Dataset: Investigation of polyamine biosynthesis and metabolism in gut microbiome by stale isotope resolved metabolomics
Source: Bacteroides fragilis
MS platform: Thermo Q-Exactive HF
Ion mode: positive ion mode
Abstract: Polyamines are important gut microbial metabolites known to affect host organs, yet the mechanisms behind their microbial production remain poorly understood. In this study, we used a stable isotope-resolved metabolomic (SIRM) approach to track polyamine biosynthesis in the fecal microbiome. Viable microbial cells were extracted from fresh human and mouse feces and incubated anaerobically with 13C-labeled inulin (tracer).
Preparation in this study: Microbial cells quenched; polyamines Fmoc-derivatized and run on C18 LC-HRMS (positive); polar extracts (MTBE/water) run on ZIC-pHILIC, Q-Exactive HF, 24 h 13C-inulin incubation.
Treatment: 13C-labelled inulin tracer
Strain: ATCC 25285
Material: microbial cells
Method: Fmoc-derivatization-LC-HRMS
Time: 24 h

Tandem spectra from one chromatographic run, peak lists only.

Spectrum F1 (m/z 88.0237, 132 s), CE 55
strong (>30%): 70.066 74.067

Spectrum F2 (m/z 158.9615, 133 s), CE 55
strong (>30%): 78.998 97.008 106.992 125.003
medium (5-30%): 55.935 120.024
weak (<5%): 148.019

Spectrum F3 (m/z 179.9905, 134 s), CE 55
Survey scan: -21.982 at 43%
strong (>30%): 152.062 153.070 174.985 178.078
medium (5-30%): 156.975
weak (<5%): 169.065

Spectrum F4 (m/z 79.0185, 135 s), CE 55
strong (>30%): 56.966
medium (5-30%): 58.505 60.987 67.511 72.938 76.516 79.019

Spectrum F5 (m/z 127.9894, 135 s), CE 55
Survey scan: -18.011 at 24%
strong (>30%): 54.035 55.055 55.935 56.966 69.071 71.050 82.030 82.066 84.045 105.004 109.029 109.040 110.024 118.036 124.019
medium (5-30%): 107.998

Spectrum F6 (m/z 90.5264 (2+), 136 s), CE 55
strong (>30%): 56.966 68.953 113.964
medium (5-30%): 65.039 67.511 71.930 72.938 76.516 87.005 97.010 98.513 107.476 115.965 131.974
weak (<5%): 57.427 79.019 96.010 116.972

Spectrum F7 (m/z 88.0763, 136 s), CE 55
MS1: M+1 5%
strong (>30%): 88.076
weak (<5%): 67.953 70.066 77.080 84.914

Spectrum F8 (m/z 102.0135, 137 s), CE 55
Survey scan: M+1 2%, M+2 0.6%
strong (>30%): 78.998 97.008
medium (5-30%): 60.987

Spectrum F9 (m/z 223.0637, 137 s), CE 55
strong (>30%): 178.971
medium (5-30%): 93.070 134.981 150.977 166.971 184.982 194.966 196.982
weak (<5%): 91.055 156.987 209.012

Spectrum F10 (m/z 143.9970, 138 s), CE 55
strong (>30%): 62.930 78.998 84.960 97.008 120.024 121.967
medium (5-30%): 60.987 102.014 122.916 138.035 139.019 141.050

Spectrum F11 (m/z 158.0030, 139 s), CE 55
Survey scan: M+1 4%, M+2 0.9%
strong (>30%): 78.998 97.008 106.992 125.003
medium (5-30%): 120.024

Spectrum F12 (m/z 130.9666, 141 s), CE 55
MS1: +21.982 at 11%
strong (>30%): 97.008
medium (5-30%): 60.987 71.930 78.998 120.024
weak (<5%): 107.951

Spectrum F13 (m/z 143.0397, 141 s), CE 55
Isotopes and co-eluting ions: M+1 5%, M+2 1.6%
strong (>30%): 78.998 97.008 120.024 138.034
medium (5-30%): 60.987 77.098 91.960 102.013 118.031

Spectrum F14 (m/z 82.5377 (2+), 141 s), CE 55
strong (>30%): 71.030
medium (5-30%): 55.055 56.050 56.966 62.025 71.530 72.029 80.035 82.538 91.543 100.025 121.958 148.969
weak (<5%): 58.999 59.522 67.511

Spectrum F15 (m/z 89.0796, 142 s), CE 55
strong (>30%): 68.953 89.080
medium (5-30%): 60.959 67.953 72.045 87.005
weak (<5%): 72.938

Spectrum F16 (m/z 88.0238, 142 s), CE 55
strong (>30%): 67.453 67.953 68.453 70.066

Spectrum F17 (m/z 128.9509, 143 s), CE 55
strong (>30%): 97.008
medium (5-30%): 78.998 120.024

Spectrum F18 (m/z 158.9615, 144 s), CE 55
strong (>30%): 78.998 97.008 106.992 125.003
medium (5-30%): 120.024
weak (<5%): 55.935

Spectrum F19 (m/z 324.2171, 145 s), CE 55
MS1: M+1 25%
strong (>30%): 70.981 84.046 142.106 149.024 160.091 178.078 179.086 227.266

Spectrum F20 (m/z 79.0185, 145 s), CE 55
strong (>30%): 56.966
medium (5-30%): 60.987 67.511 72.938 76.516 79.019

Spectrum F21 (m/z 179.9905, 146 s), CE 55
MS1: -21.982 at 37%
strong (>30%): 152.062 153.070 174.985 178.078
medium (5-30%): 156.974

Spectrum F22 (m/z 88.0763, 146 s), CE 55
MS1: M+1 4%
strong (>30%): 88.076
weak (<5%): 70.066 71.087 74.096

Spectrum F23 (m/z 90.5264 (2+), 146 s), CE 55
strong (>30%): 68.953
medium (5-30%): 56.966 65.039 71.930 72.938 87.005 113.964 115.964 131.975
weak (<5%): 76.516 98.513

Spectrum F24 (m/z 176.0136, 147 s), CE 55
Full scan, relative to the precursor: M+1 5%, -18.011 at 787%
strong (>30%): 97.008 106.992 125.003
medium (5-30%): 78.998 91.055 120.024 130.008 138.034 139.018 148.019 148.055 166.066 176.014
weak (<5%): 147.044 156.975 157.904 166.029 171.027

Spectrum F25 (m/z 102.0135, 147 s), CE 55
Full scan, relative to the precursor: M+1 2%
strong (>30%): 78.998 97.008
medium (5-30%): 60.987

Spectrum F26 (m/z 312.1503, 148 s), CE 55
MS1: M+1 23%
strong (>30%): 158.039 160.055 179.086
medium (5-30%): 56.966 71.065 84.960 104.100 132.024 172.019 183.071 190.029 225.118 243.128 245.107 269.108 271.124 275.930 289.134

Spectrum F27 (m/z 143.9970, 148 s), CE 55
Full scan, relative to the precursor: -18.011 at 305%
strong (>30%): 62.930 78.998 84.960 97.008 120.024 121.967
medium (5-30%): 60.987 130.979

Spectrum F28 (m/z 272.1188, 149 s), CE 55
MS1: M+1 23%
strong (>30%): 97.008 120.024 134.040 160.055 163.030 188.086 200.959 203.097 229.077 231.093 244.948 249.103
medium (5-30%): 84.960 88.885 155.900 174.071 176.014 176.086 209.170 216.954 228.954 267.068

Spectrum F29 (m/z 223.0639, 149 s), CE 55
strong (>30%): 178.971
medium (5-30%): 93.070 134.982 150.976 166.971 184.982 194.966
weak (<5%): 91.055 156.987 209.012

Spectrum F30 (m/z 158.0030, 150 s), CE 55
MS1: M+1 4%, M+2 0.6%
strong (>30%): 78.998 97.008 106.992 125.003
medium (5-30%): 120.024

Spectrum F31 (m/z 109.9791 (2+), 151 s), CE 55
strong (>30%): 68.953 86.993 100.025 105.004
medium (5-30%): 67.055 68.453 68.983 69.071 79.055 81.071 82.015 82.066 106.005 107.476 116.482 118.035 123.014 123.041 128.020 148.480 210.650
weak (<5%): 98.472

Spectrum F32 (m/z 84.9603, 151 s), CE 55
strong (>30%): 56.966 84.960
medium (5-30%): 71.953

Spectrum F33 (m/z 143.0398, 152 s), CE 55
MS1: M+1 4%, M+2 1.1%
strong (>30%): 97.008 120.024
medium (5-30%): 69.034 74.069 76.007 78.998 84.960 100.136 138.034 143.040

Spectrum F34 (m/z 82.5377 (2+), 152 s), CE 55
strong (>30%): 71.030
medium (5-30%): 55.055 56.050 56.966 62.025 67.511 71.530 72.029 80.035 82.538 100.025 118.035 121.958
weak (<5%): 59.522

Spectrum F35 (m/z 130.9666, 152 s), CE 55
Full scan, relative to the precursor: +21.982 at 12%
strong (>30%): 97.008
medium (5-30%): 60.987 71.930 78.998 120.024
weak (<5%): 89.941 107.951

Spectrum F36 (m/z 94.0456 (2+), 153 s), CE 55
strong (>30%): 55.055 67.055 82.477 90.531 91.002 91.055 100.487 104.908 121.958 130.959 148.969 150.966
medium (5-30%): 53.039 56.212 56.966 63.083 65.457 91.482 99.536 102.510 116.310 171.985

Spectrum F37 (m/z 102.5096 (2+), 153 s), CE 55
strong (>30%): 78.998 97.008
medium (5-30%): 60.987 120.024

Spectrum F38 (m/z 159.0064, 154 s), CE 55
strong (>30%): 97.008 106.992 125.003
medium (5-30%): 55.935 78.998 120.024 130.008 148.019

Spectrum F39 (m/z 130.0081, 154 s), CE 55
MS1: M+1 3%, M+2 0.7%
strong (>30%): 97.008
medium (5-30%): 60.987 78.998 120.024

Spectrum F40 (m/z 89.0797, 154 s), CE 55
strong (>30%): 68.953 89.080
medium (5-30%): 60.959 67.952 72.045 72.938 87.005

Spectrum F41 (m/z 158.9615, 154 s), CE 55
strong (>30%): 78.998 97.008 106.992 125.003
medium (5-30%): 55.935 120.024

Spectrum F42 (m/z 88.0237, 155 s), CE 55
strong (>30%): 66.953 67.953 70.066 88.022

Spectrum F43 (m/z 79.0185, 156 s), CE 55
strong (>30%): 56.966
medium (5-30%): 58.506 60.987 67.511 72.938 76.516 79.019
weak (<5%): 79.022

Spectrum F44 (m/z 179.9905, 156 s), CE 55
strong (>30%): 152.062 153.070 174.985 178.078
medium (5-30%): 156.975
weak (<5%): 97.008 169.065

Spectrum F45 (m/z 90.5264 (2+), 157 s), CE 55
strong (>30%): 68.953
medium (5-30%): 56.966 65.039 71.930 72.938 87.005 113.964 115.965 131.975

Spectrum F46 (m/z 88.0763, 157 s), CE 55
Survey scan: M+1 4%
strong (>30%): 88.076
weak (<5%): 61.030 67.952 70.066 71.013 77.941

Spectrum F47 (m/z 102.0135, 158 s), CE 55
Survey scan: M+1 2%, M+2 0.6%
strong (>30%): 97.008
medium (5-30%): 60.987 78.998

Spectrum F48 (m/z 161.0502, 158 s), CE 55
strong (>30%): 97.008 138.034
medium (5-30%): 78.998 84.960 114.971 120.024 125.003 137.987 151.001 151.055 161.050
weak (<5%): 56.966 105.070 106.992 119.086 146.031

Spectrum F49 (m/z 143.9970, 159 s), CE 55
strong (>30%): 62.930 78.998 84.960 97.008 120.024 121.967
medium (5-30%): 60.905 70.984 88.869 138.035

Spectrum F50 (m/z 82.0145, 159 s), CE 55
strong (>30%): 56.966 71.030 80.035
medium (5-30%): 53.039 55.055 62.025 79.055
weak (<5%): 56.050 77.009 79.018 82.015

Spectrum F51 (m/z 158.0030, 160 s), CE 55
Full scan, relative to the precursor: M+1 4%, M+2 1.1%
strong (>30%): 78.998 97.008 106.992 125.003
medium (5-30%): 120.024
weak (<5%): 130.008

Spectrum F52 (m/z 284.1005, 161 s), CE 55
strong (>30%): 130.065 203.098
medium (5-30%): 55.055 62.999 70.977 71.004 71.011 97.008 125.003 161.050 162.034 186.071 229.113 232.923 236.078 261.102

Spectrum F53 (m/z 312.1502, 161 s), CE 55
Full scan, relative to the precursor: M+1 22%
strong (>30%): 160.055
medium (5-30%): 67.902 79.985 84.030 84.960 97.008 130.151 132.024 158.040 160.804 179.086 191.233 199.103 211.868 225.118 243.129 269.109 271.123 287.118 289.134

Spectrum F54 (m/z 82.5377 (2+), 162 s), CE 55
strong (>30%): 56.966 71.030 80.035 100.025
medium (5-30%): 55.055 56.050 59.522 71.530 72.029 82.538 118.035 148.969
weak (<5%): 62.025

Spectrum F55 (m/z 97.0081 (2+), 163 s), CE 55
strong (>30%): 55.935 56.966 97.008
medium (5-30%): 56.943 67.453 67.953 68.453 69.034 70.066 72.938 78.998 79.055 90.948 120.024
weak (<5%): 66.953 68.050

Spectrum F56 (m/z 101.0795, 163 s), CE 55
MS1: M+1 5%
strong (>30%): 78.998 97.008
medium (5-30%): 58.030 60.987 69.034 101.080

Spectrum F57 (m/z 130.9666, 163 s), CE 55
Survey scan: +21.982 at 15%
strong (>30%): 97.008
medium (5-30%): 60.987 71.930 78.998 120.024
weak (<5%): 89.940 107.951

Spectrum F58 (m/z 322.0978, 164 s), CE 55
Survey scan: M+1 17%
strong (>30%): 231.043 261.082 279.093 322.098
medium (5-30%): 84.960 88.871 97.104 132.024 176.038 183.035 188.082 201.046 208.172 220.180 230.836 233.087 243.071 304.874

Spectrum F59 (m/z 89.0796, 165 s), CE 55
strong (>30%): 68.953 89.080
medium (5-30%): 60.959 67.953 72.045 72.938 87.005

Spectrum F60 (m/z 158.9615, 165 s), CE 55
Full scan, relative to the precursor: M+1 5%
strong (>30%): 78.998 97.008 106.992 125.003
medium (5-30%): 120.024
weak (<5%): 55.935 130.008

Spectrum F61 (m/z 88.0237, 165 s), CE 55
strong (>30%): 66.952 67.953 70.066

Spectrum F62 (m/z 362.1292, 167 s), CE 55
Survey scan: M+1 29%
strong (>30%): 129.018 275.097 293.107 321.103 339.114
medium (5-30%): 50.909 62.915 62.918 67.904 67.911 77.022 81.008 107.049 139.003 159.047 160.055 185.039 215.060 311.334

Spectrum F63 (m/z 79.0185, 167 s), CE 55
strong (>30%): 56.966
medium (5-30%): 58.505 60.987 67.511 72.938 76.516 79.018
